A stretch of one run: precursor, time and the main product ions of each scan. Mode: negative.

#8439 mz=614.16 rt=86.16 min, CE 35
[199.29,10.4]; [296.13,7.5]; [364.25,23.3]; [376.26,26.7]; [408.17,15.8]; [431.02,22.2]; [443.46,24.3]; [454.33,26.9]; [456.78,19.9]; [466.07,12.1]; [485.28,13.7]; [495.28,27.7]; [497.61,57.0]; [499.48,11.6]; [511.56,4.7]; [515.95,21.6]; [518.41,20.0]; [551.25,33.4]; [558.60,5.2]; [567.74,100.0]; [568.53,10.2]; [570.23,20.2]; [572.32,42.6]; [573.80,36.0]; [575.27,22.1]; [577.66,23.5]; [578.61,14.3]; [585.31,34.4]; [586.36,32.2]; [595.39,11.5]; [596.26,24.5]; [596.91,16.0]; [598.84,26.3]

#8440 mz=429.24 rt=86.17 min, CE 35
[144.90,4.0]; [161.04,7.2]; [175.99,4.6]; [263.47,28.8]; [267.44,4.4]; [279.30,10.6]; [281.27,11.1]; [293.04,3.5]; [311.04,5.6]; [321.16,17.5]; [323.42,4.8]; [325.39,8.9]; [337.23,13.3]; [339.28,58.3]; [341.26,66.2]; [343.07,18.4]; [345.33,5.9]; [355.31,15.0]; [357.45,5.3]; [366.18,5.3]; [369.46,20.2]; [372.03,7.4]; [373.22,4.4]; [383.15,38.1]; [384.19,15.1]; [385.01,22.7]; [385.90,36.6]; [393.05,16.8]; [395.39,4.7]; [399.41,18.9]; [406.08,5.4]; [410.50,26.7]; [411.26,100.0]; [413.20,25.9]; [414.51,24.2]; [420.70,13.4]

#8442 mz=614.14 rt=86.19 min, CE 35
[192.91,22.9]; [197.25,13.8]; [209.20,15.4]; [254.07,5.4]; [256.13,27.2]; [261.21,19.0]; [265.27,9.4]; [269.99,21.0]; [339.41,5.8]; [371.38,16.7]; [431.48,19.9]; [432.23,7.0]; [443.50,5.8]; [495.88,22.0]; [506.27,52.7]; [524.48,28.8]; [526.38,18.5]; [540.25,22.5]; [546.52,25.6]; [547.30,6.9]; [548.47,15.9]; [551.30,5.4]; [567.23,12.4]; [568.12,100.0]; [569.79,41.3]; [570.45,17.2]; [577.83,69.2]; [578.50,13.9]; [594.19,26.8]; [595.32,50.9]; [596.25,64.3]; [597.00,80.8]; [609.20,30.4]

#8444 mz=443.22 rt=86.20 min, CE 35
[144.96,7.4]; [177.03,11.6]; [182.99,15.2]; [207.40,10.5]; [235.15,11.5]; [262.35,7.5]; [283.33,8.8]; [285.31,14.9]; [293.14,9.3]; [295.52,9.3]; [296.40,5.5]; [297.35,11.8]; [298.28,7.2]; [335.35,13.7]; [341.39,6.5]; [351.14,21.7]; [353.34,56.2]; [368.45,8.1]; [370.23,5.4]; [371.14,5.2]; [375.29,7.2]; [379.40,14.1]; [381.20,6.3]; [382.16,16.3]; [387.24,100.0]; [388.15,11.2]; [389.02,6.7]; [389.73,4.9]; [397.35,20.7]; [399.21,39.0]; [399.96,7.6]; [407.26,15.1]; [415.37,9.4]; [424.31,5.1]; [425.22,69.5]; [426.18,15.8]

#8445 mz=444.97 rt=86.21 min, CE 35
[197.04,2.3]; [353.36,2.4]; [354.56,2.8]; [381.12,100.0]; [388.45,3.7]; [399.39,10.7]; [401.53,3.3]; [426.20,4.4]; [427.18,14.0]; [428.29,2.6]

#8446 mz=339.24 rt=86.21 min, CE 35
[182.98,12.3]; [239.26,2.2]; [245.24,2.3]; [268.42,2.4]; [271.22,6.7]; [277.23,3.3]; [285.05,2.1]; [295.14,8.5]; [311.21,2.1]; [321.38,100.0]; [323.29,26.7]

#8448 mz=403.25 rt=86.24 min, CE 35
[134.68,5.4]; [240.23,8.1]; [255.07,3.3]; [302.72,4.4]; [311.53,2.0]; [327.26,2.1]; [329.33,3.1]; [335.07,6.4]; [339.34,100.0]; [341.16,7.0]; [343.56,3.7]; [357.14,95.5]; [359.71,2.2]; [367.13,11.0]; [367.85,2.7]; [384.98,32.0]; [385.62,47.1]; [386.42,2.8]; [387.49,10.9]; [397.44,3.8]

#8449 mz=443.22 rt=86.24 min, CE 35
[172.45,4.9]; [175.96,5.2]; [207.14,4.5]; [211.07,7.8]; [235.39,5.5]; [251.22,7.4]; [255.16,4.3]; [265.31,4.6]; [271.17,5.4]; [311.12,11.9]; [321.37,4.2]; [324.18,4.3]; [330.05,10.2]; [337.20,13.6]; [339.39,16.4]; [351.02,4.9]; [353.56,17.7]; [358.12,6.9]; [370.97,5.5]; [371.77,7.8]; [374.02,8.1]; [375.12,10.1]; [384.19,9.1]; [387.45,100.0]; [389.10,34.3]; [396.97,19.4]; [397.73,11.1]; [398.94,13.4]; [399.72,24.7]; [404.95,4.2]; [406.44,5.3]; [407.34,8.5]; [414.12,9.7]; [424.51,20.0]; [425.48,45.8]; [427.14,10.5]

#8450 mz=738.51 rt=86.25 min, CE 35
[279.33,100.0]; [402.35,2.4]; [458.56,4.1]; [476.56,7.3]; [636.50,2.1]; [670.68,2.4]; [683.53,4.4]; [692.29,11.1]; [694.44,7.7]; [719.98,6.3]; [720.75,4.9]; [730.21,2.8]; [736.16,6.0]; [738.70,15.1]

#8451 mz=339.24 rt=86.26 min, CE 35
[183.04,4.8]; [213.19,2.4]; [225.27,4.2]; [271.41,3.3]; [285.10,7.4]; [295.04,5.9]; [303.25,3.0]; [321.24,100.0]; [322.06,10.7]; [323.26,33.4]

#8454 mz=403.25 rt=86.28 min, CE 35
[151.00,3.7]; [153.02,4.2]; [233.19,5.3]; [245.16,6.4]; [309.37,4.6]; [321.29,13.6]; [339.32,100.0]; [340.03,2.9]; [341.47,3.7]; [349.12,4.7]; [357.17,92.4]; [359.00,3.4]; [366.87,2.2]; [367.53,3.7]; [368.93,3.5]; [370.99,4.4]; [375.65,2.3]; [380.19,2.6]; [384.80,23.6]; [385.42,80.9]; [387.51,21.1]

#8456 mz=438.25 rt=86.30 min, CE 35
[183.96,24.7]; [324.32,33.0]; [330.83,30.5]; [343.10,18.9]; [358.34,8.3]; [365.33,6.1]; [366.01,11.0]; [375.24,46.7]; [392.30,49.7]; [393.13,63.2]; [394.07,73.4]; [394.68,9.5]; [397.01,18.5]; [401.18,6.6]; [402.44,9.4]; [419.31,37.5]; [420.09,100.0]; [421.19,23.4]; [423.16,24.9]

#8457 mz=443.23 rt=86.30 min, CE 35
[137.16,4.3]; [225.34,12.6]; [227.20,9.5]; [231.22,8.8]; [246.14,9.3]; [253.13,5.0]; [255.35,7.2]; [259.47,10.2]; [267.53,12.3]; [269.34,12.6]; [289.18,3.9]; [335.37,8.1]; [337.33,4.7]; [349.25,3.9]; [353.26,70.5]; [359.55,5.0]; [369.46,7.6]; [371.12,6.3]; [375.11,10.9]; [381.26,10.7]; [386.03,7.8]; [387.47,100.0]; [389.34,73.8]; [396.98,22.8]; [398.52,9.8]; [401.18,9.4]; [405.32,5.9]; [407.23,18.6]; [411.07,4.3]; [413.65,4.3]; [415.42,8.3]; [424.68,16.1]; [425.41,83.7]; [436.41,10.1]; [439.50,10.3]; [443.36,13.8]

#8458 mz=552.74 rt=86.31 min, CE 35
[166.71,3.8]; [203.74,7.0]; [219.59,5.8]; [221.80,52.9]; [222.47,3.2]; [237.08,5.5]; [251.44,3.1]; [310.24,5.6]; [368.19,6.6]; [400.11,2.4]; [425.11,3.5]; [426.02,6.7]; [454.12,4.4]; [455.33,4.9]; [456.35,100.0]; [457.51,3.2]; [483.27,14.7]; [485.48,11.6]; [491.75,2.9]; [506.31,23.7]; [507.19,10.7]; [514.49,9.0]; [516.95,19.5]; [522.01,14.5]; [534.22,6.0]; [535.29,49.5]; [536.22,3.1]; [552.83,17.0]

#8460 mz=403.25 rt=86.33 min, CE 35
[120.07,2.2]; [129.35,2.1]; [148.74,8.2]; [151.07,4.3]; [162.12,2.7]; [191.08,3.2]; [193.15,2.1]; [275.26,2.7]; [305.38,2.7]; [309.47,4.5]; [318.19,4.5]; [319.11,5.8]; [321.34,11.9]; [339.32,55.9]; [341.47,5.6]; [348.92,2.6]; [353.26,4.4]; [357.22,74.2]; [359.36,5.3]; [360.94,7.5]; [367.56,2.7]; [369.33,8.1]; [384.49,8.4]; [385.36,100.0]; [386.00,7.3]; [387.46,35.6]

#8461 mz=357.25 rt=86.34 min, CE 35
[170.98,2.1]; [173.12,2.4]; [186.99,2.4]; [215.04,4.2]; [229.21,5.4]; [243.19,2.5]; [255.15,2.1]; [257.22,2.0]; [271.46,3.0]; [283.40,3.2]; [285.25,7.9]; [297.28,6.0]; [299.24,5.6]; [301.13,2.8]; [313.24,2.7]; [323.27,12.8]; [339.27,100.0]; [340.15,3.6]; [341.33,18.3]

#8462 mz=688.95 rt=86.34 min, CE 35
[431.11,2.8]; [454.09,2.1]; [581.09,100.0]; [622.80,5.1]; [642.27,6.6]; [642.95,8.4]; [670.59,6.1]; [671.59,3.3]; [688.84,3.3]

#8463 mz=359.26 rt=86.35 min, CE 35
[340.34,4.9]; [341.45,100.0]; [343.40,3.4]

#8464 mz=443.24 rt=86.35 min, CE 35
[130.92,4.4]; [155.11,6.5]; [186.94,10.3]; [237.41,7.2]; [243.49,6.3]; [251.18,8.2]; [253.40,7.0]; [257.19,6.5]; [259.15,5.4]; [275.22,5.1]; [277.24,19.6]; [283.42,7.2]; [289.31,10.0]; [293.34,4.9]; [321.41,6.1]; [323.04,8.6]; [324.03,2.7]; [335.20,9.8]; [337.28,18.9]; [342.00,4.5]; [353.52,71.1]; [368.48,3.3]; [371.18,18.6]; [381.42,4.7]; [382.19,2.9]; [387.44,100.0]; [389.29,62.4]; [391.70,6.8]; [397.26,50.9]; [399.44,26.4]; [402.99,6.2]; [407.43,9.0]; [413.72,16.8]; [424.50,23.1]; [425.30,53.9]; [425.93,19.1]

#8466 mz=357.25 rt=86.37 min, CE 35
[171.02,2.8]; [199.19,2.7]; [201.17,4.1]; [215.23,6.0]; [229.16,5.1]; [245.20,2.7]; [257.21,4.2]; [271.26,4.8]; [285.29,7.4]; [287.20,2.8]; [297.31,2.8]; [299.35,6.0]; [313.20,6.4]; [315.27,2.8]; [321.44,3.7]; [323.37,8.0]; [339.25,100.0]; [341.35,10.0]

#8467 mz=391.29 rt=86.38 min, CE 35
[299.29,2.1]; [323.09,2.9]; [327.47,18.3]; [337.18,5.5]; [345.25,100.0]; [371.08,3.4]; [373.28,35.3]; [375.40,2.2]; [391.00,2.4]

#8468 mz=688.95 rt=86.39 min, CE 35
[330.75,3.7]; [381.14,6.2]; [581.03,100.0]; [642.52,9.6]; [644.51,3.3]; [671.55,2.1]

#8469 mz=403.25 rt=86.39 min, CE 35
[177.07,2.0]; [187.12,2.8]; [189.26,4.1]; [277.45,2.3]; [308.89,5.7]; [341.28,24.7]; [359.20,65.0]; [359.81,8.4]; [361.71,2.7]; [364.64,3.2]; [387.36,100.0]; [388.64,3.1]; [389.46,7.2]; [397.07,3.9]

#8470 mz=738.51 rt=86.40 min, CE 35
[261.47,4.7]; [279.32,100.0]; [378.98,8.9]; [380.22,8.7]; [399.89,7.9]; [402.50,18.5]; [458.09,27.8]; [476.41,21.0]; [551.85,4.8]; [593.45,4.6]; [637.80,11.1]; [640.60,6.1]; [654.16,3.7]; [692.27,9.3]; [701.84,5.7]; [702.68,10.7]; [717.94,25.4]; [719.97,37.5]; [721.02,44.3]; [723.71,10.6]; [738.80,13.1]

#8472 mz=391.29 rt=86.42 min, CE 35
[251.12,2.1]; [303.47,2.6]; [304.94,2.6]; [317.03,2.7]; [327.41,26.5]; [337.23,3.7]; [344.70,14.0]; [345.35,100.0]; [355.34,2.6]; [373.34,30.8]; [374.36,4.3]; [375.43,5.1]

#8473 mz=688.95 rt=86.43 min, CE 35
[331.16,2.2]; [381.11,2.7]; [560.47,2.7]; [581.02,100.0]; [620.43,2.1]; [642.80,19.9]; [669.90,2.6]; [670.72,2.3]; [688.77,4.6]

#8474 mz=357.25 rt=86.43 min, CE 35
[171.07,2.7]; [185.12,2.8]; [199.13,3.7]; [201.00,3.4]; [215.15,2.8]; [229.14,3.2]; [231.32,2.9]; [243.26,5.5]; [255.25,4.7]; [257.33,3.9]; [271.30,3.6]; [285.29,5.0]; [287.25,2.3]; [297.25,3.2]; [299.25,4.3]; [315.38,2.7]; [323.36,15.5]; [339.28,100.0]; [341.36,15.3]

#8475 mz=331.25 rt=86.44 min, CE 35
[120.95,2.3]; [174.95,4.7]; [180.97,3.3]; [234.96,3.7]; [245.09,2.5]; [251.26,9.9]; [253.15,2.9]; [254.81,2.1]; [258.73,3.5]; [259.54,2.1]; [262.83,4.3]; [268.20,29.4]; [285.21,31.5]; [286.04,3.9]; [287.07,4.1]; [295.09,3.7]; [299.42,2.4]; [313.21,100.0]; [314.20,3.3]; [315.29,9.5]

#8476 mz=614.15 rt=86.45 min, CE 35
[186.05,4.1]; [358.22,33.2]; [457.33,17.2]; [465.58,15.3]; [482.75,9.3]; [497.90,18.9]; [498.52,7.5]; [539.93,4.4]; [542.51,10.8]; [546.94,32.3]; [550.46,20.3]; [553.37,7.5]; [567.11,4.1]; [568.26,36.5]; [570.29,28.0]; [571.37,13.3]; [572.11,7.2]; [576.46,10.4]; [578.10,8.4]; [584.36,7.2]; [594.18,9.9]; [595.35,100.0]; [596.53,24.4]; [600.70,24.7]

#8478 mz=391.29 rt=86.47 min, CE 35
[288.88,6.2]; [327.45,26.9]; [337.40,12.3]; [345.29,100.0]; [355.13,3.6]; [359.22,2.1]; [373.35,39.7]; [374.40,4.3]; [375.18,4.2]

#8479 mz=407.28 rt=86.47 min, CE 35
[310.95,2.3]; [329.40,4.2]; [343.39,10.7]; [361.00,3.0]; [389.35,100.0]

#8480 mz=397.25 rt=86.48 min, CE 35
[130.84,2.1]; [195.04,10.1]; [223.17,3.1]; [249.10,8.0]; [251.17,57.0]; [258.92,6.6]; [260.79,3.9]; [277.20,3.5]; [281.33,24.7]; [289.14,2.2]; [298.03,9.9]; [307.32,2.1]; [312.32,7.7]; [313.66,6.9]; [325.38,12.8]; [329.32,13.0]; [335.34,7.3]; [339.23,2.2]; [342.83,9.5]; [343.45,100.0]; [351.18,32.2]; [353.14,59.4]; [354.24,4.2]; [355.27,11.4]; [356.01,11.1]; [361.11,4.7]; [362.15,8.6]; [369.47,4.2]; [370.10,5.7]; [375.32,3.1]; [379.20,58.9]; [380.12,39.5]; [381.31,2.9]

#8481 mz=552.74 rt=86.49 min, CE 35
[203.80,13.9]; [205.05,4.1]; [219.92,27.4]; [221.82,99.3]; [222.83,4.2]; [240.16,2.8]; [260.16,11.6]; [281.76,12.9]; [302.97,5.4]; [330.41,2.9]; [331.12,2.1]; [340.20,8.5]; [342.26,2.6]; [375.39,11.8]; [410.59,3.7]; [438.53,4.9]; [454.04,12.4]; [456.18,100.0]; [457.14,32.7]; [467.41,6.5]; [479.24,3.7]; [484.37,8.1]; [490.66,6.2]; [493.60,5.3]; [494.23,11.2]; [497.53,5.6]; [506.18,19.3]; [507.29,34.5]; [508.26,26.7]; [514.33,13.6]; [516.11,26.0]; [517.38,11.4]; [521.21,9.5]; [534.18,19.2]; [535.04,6.2]; [537.28,4.7]

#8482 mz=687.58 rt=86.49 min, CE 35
[341.41,4.4]; [459.16,2.5]; [485.52,2.2]; [553.65,3.3]; [582.32,9.4]; [619.16,12.9]; [622.89,4.0]; [624.78,2.1]; [625.77,2.2]; [640.66,5.2]; [641.80,100.0]; [644.51,13.8]; [646.48,12.7]; [647.44,5.8]; [667.28,2.7]; [669.37,10.7]; [673.85,3.9]; [678.05,9.5]; [683.94,6.8]; [687.61,7.2]

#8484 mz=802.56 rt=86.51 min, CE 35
[469.33,4.6]; [471.32,2.2]; [742.66,100.0]; [756.29,4.7]; [784.18,4.0]; [785.15,3.4]

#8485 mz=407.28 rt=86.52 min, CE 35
[329.31,3.9]; [343.35,8.8]; [389.44,100.0]

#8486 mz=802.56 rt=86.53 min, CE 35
[462.85,2.6]; [713.49,2.3]; [742.54,44.3]; [743.70,100.0]; [757.60,3.2]; [766.87,5.6]; [767.74,8.4]; [784.96,3.0]; [785.89,5.4]; [802.53,6.7]

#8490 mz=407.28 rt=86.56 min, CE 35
[311.07,2.3]; [329.32,3.0]; [343.42,7.5]; [361.05,2.7]; [389.40,100.0]

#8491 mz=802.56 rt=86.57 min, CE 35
[472.25,4.4]; [742.48,100.0]; [756.72,10.5]; [766.32,3.0]; [773.14,3.7]; [784.52,3.6]; [795.17,2.7]

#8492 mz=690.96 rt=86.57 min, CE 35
[366.86,5.9]; [441.38,2.7]; [546.41,4.8]; [581.14,5.6]; [607.29,12.1]; [608.99,2.7]; [633.91,8.8]; [644.37,17.5]; [645.16,26.6]; [646.16,6.8]; [650.52,2.1]; [654.04,11.7]; [655.73,4.8]; [656.85,6.9]; [662.07,8.6]; [663.53,7.9]; [669.07,4.8]; [672.87,100.0]; [675.53,7.1]; [681.87,6.0]; [682.72,9.1]; [687.04,12.5]; [690.85,52.0]

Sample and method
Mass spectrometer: LTQ-FT (Thermo Fisher Scientific)
Run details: blank injection
Study: LC-MS analysis of parsley
Repository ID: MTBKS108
